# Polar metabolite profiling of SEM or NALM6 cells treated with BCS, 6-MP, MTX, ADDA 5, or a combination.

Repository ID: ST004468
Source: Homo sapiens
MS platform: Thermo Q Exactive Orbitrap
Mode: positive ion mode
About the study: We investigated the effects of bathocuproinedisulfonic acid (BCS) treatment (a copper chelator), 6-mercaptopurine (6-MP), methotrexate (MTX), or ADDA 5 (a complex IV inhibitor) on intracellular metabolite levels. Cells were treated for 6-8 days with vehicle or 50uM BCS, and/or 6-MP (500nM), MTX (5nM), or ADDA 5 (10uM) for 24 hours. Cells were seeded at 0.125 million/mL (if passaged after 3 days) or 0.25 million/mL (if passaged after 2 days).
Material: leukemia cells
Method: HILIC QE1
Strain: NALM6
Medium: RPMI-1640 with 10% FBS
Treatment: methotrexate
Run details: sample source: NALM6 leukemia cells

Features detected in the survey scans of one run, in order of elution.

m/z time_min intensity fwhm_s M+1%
225.086 6.12 2.1e5 21 -
269.113 6.12 2.0e5 19 -
287.123 6.12 1.9e5 16 -
356.108 6.12 1.8e5 16 -
317.047 6.12 1.7e5 29 -
368.108 6.12 1.7e5 22 -
561.073 6.12 1.7e5 13 -
335.108 6.12 1.6e5 38 -
388.134 6.12 1.6e5 11 -
285.107 6.12 1.6e5 13 -
245.113 6.12 1.6e5 26 -
258.108 6.12 1.5e5 14 -
349.123 6.12 1.5e5 11 -
175.107 6.12 1.4e5 11 -
401.118 6.12 1.4e5 16 -
180.076 6.12 1.3e5 16 -
137.034 6.12 1.3e5 11 -
290.240 6.12 1.2e5 98 -
283.092 6.12 1.1e5 14 -
233.065 6.15 7.9e5 18 -
195.076 6.15 6.5e5 27 -
378.139 6.15 6.0e5 16 -
228.061 6.15 4.8e5 16 -
319.065 6.15 4.2e5 19 -
349.087 6.15 4.0e5 19 -
169.060 6.15 3.9e5 24 -
120.070 6.15 3.7e5 22 -
438.060 6.15 3.4e5 14 -
165.065 6.15 3.0e5 45 -
116.075 6.15 3.0e5 22 -
103.058 6.15 2.3e5 34 -
181.060 6.15 2.3e5 30 -
443.075 6.15 2.0e5 10 -
313.066 6.15 1.8e5 8 -
194.092 6.15 1.5e5 35 -
397.087 6.15 1.4e5 10 -
384.103 6.15 1.2e5 11 -
75.075 6.18 2.6e5 30 -
431.075 6.18 1.7e5 21 -
172.024 6.18 1.5e5 10 -
344.097 6.18 1.4e5 11 -
215.054 6.20 5.6e5 22 -
382.134 6.20 5.3e5 18 -
316.066 6.20 5.3e5 19 -
115.039 6.20 5.1e5 16 -
304.085 6.20 3.7e5 14 -
414.096 6.20 3.6e5 16 -
109.039 6.20 3.6e5 14 -
313.102 6.20 3.6e5 59 -
329.097 6.20 3.4e5 16 -
403.097 6.20 3.0e5 22 -
227.066 6.20 2.9e5 22 -
379.106 6.20 2.7e5 19 -
362.108 6.20 2.5e5 72 -
315.118 6.20 2.4e5 24 -
121.076 6.20 2.3e5 24 -
285.071 6.20 2.1e5 34 -
269.076 6.20 2.1e5 82 -
276.107 6.20 1.8e5 32 -
346.124 6.20 1.8e5 26 -
297.107 6.20 1.6e5 14 -
390.102 6.20 1.5e5 24 -
370.124 6.20 1.3e5 11 -
209.055 6.20 1.3e5 10 -
284.087 6.20 1.3e5 21 -
342.129 6.20 1.2e5 22 -
124.093 6.23 7.0e5 18 -
690.014 6.23 3.4e5 18 -
119.049 6.23 3.3e5 18 -
82.052 6.23 2.5e5 48 -
302.098 6.23 2.2e5 22 -
273.107 6.23 2.1e5 61 -
316.113 6.23 2.0e5 24 -
345.129 6.23 1.7e5 24 -
143.034 6.23 1.6e5 24 -
151.050 6.23 1.5e5 34 -
214.090 6.23 1.5e5 46 -
152.070 6.23 1.4e5 19 -
124.103 6.23 1.4e5 38 -
232.100 6.23 1.3e5 26 -
124.099 6.26 4.5e5 13 -
228.086 6.26 3.3e5 29 -
140.034 6.26 2.2e5 108 -
146.081 6.26 1.8e5 27 -
374.119 6.26 1.7e5 27 -
150.102 6.26 1.5e5 21 -
188.091 6.26 1.4e5 18 -
164.055 6.28 7.0e5 59 -
176.091 6.28 3.4e5 22 -
206.102 6.28 3.2e5 32 -
321.128 6.28 2.9e5 19 -
257.089 6.28 2.4e5 16 -
197.044 6.28 2.4e5 26 -
118.050 6.28 2.2e5 27 -
113.034 6.28 1.9e5 32 -
147.055 6.28 1.1e5 67 -
188.101 6.31 7.8e5 14 -
175.071 6.31 4.3e5 26 -
296.097 6.31 3.7e5 45 -
195.122 6.31 2.9e5 74 -
261.060 6.31 2.9e5 21 -
248.095 6.31 2.7e5 26 -
246.097 6.31 2.1e5 29 -
318.118 6.31 1.9e5 19 -
200.055 6.31 1.9e5 40 -
371.071 6.31 1.9e5 14 -
196.108 6.31 1.6e5 24 -
197.055 6.31 1.6e5 16 -
232.129 6.31 1.5e5 11 -
144.096 6.31 1.5e5 14 -
304.102 6.31 1.5e5 40 -
156.074 6.34 4.8e5 13 -
319.113 6.34 2.9e5 37 -
393.038 6.34 2.6e5 21 -
142.095 6.34 2.1e5 14 -
208.103 6.34 2.0e5 18 -
112.087 6.34 2.0e5 16 -
148.087 6.34 1.9e5 22 -
227.054 6.34 1.9e5 22 -
128.070 6.34 1.9e5 32 -
194.102 6.34 1.8e5 22 -
118.065 6.34 1.7e5 29 -
146.980 6.34 1.7e5 37 -
279.071 6.34 1.6e5 24 -
112.075 6.34 1.4e5 11 -
182.092 6.34 1.3e5 24 -
97.076 6.34 1.2e5 11 -
174.076 6.36 6.4e5 37 -
153.066 6.36 6.2e5 19 -
123.044 6.36 5.1e5 16 -
190.071 6.36 5.0e5 32 -
130.067 6.36 4.2e5 16 -
285.058 6.36 4.0e5 22 -
198.076 6.36 3.8e5 51 -
208.045 6.36 3.5e5 51 -
380.167 6.36 3.4e5 74 -
147.044 6.36 3.4e5 14 -
455.072 6.36 3.2e5 21 -
506.256 6.36 2.9e5 32 -
127.076 6.36 2.9e5 18 -
213.106 6.36 2.2e5 27 -
246.060 6.36 2.1e5 59 -
732.551 6.36 1.7e5 45 -
339.081 6.36 1.4e5 11 -
537.190 6.36 1.2e5 16 -
226.070 6.36 9.6e4 8 -
142.050 6.39 6.5e5 93 -
173.092 6.39 5.5e5 27 -
124.050 6.39 4.4e5 19 -
397.069 6.39 2.6e5 38 -
126.066 6.39 2.5e5 30 -
148.096 6.39 2.4e5 11 -
236.076 6.39 2.3e5 34 -
212.055 6.39 2.1e5 38 -
195.135 6.39 1.6e5 13 -
223.100 6.39 1.4e5 30 -
110.071 6.39 1.1e5 13 -
87.055 6.39 1.0e5 21 -
184.060 6.42 6.0e5 51 -
376.134 6.42 2.3e5 53 -
165.113 6.42 1.2e5 38 -
259.092 6.44 9.3e5 35 -
73.076 6.44 1.9e5 19 -
360.111 6.44 9.2e4 13 -
122.071 6.47 2.7e5 56 -
288.071 6.47 1.9e5 29 -
746.603 6.47 1.7e5 58 -
334.076 6.47 1.6e5 16 -
213.123 6.47 1.4e5 22 -
172.133 6.47 9.5e4 19 -
525.145 6.50 4.6e5 21 -
291.118 6.50 2.9e5 51 -
244.129 6.50 1.9e5 18 -
406.097 6.50 1.6e5 24 -
762.591 6.50 1.5e5 37 -
352.087 6.50 1.4e5 16 -
150.076 6.52 4.9e5 24 -
444.124 6.52 2.1e5 34 -
202.118 6.52 2.1e5 72 -
367.017 6.52 1.9e5 14 -
385.127 6.52 1.9e5 10 -
223.071 6.52 1.8e5 58 -
572.117 6.52 1.5e5 45 -
346.087 6.55 2.3e5 21 -
247.128 6.55 1.9e5 24 -
171.040 6.58 2.2e5 75 -
264.107 6.58 1.4e5 50 -
311.086 6.58 1.0e5 13 -
354.227 6.58 8.7e4 13 -
236.014 6.60 5.6e5 26 -
201.050 6.60 5.0e5 22 -
417.113 6.60 4.8e5 24 -
190.034 6.60 3.9e5 48 -
379.086 6.60 2.5e5 16 -
344.058 6.60 1.7e5 46 -
154.061 6.60 1.3e5 11 -
219.056 6.60 1.3e5 95 -
312.126 6.60 9.4e4 10 -
321.092 6.63 5.2e5 50 -
88.112 6.63 4.0e5 26 -
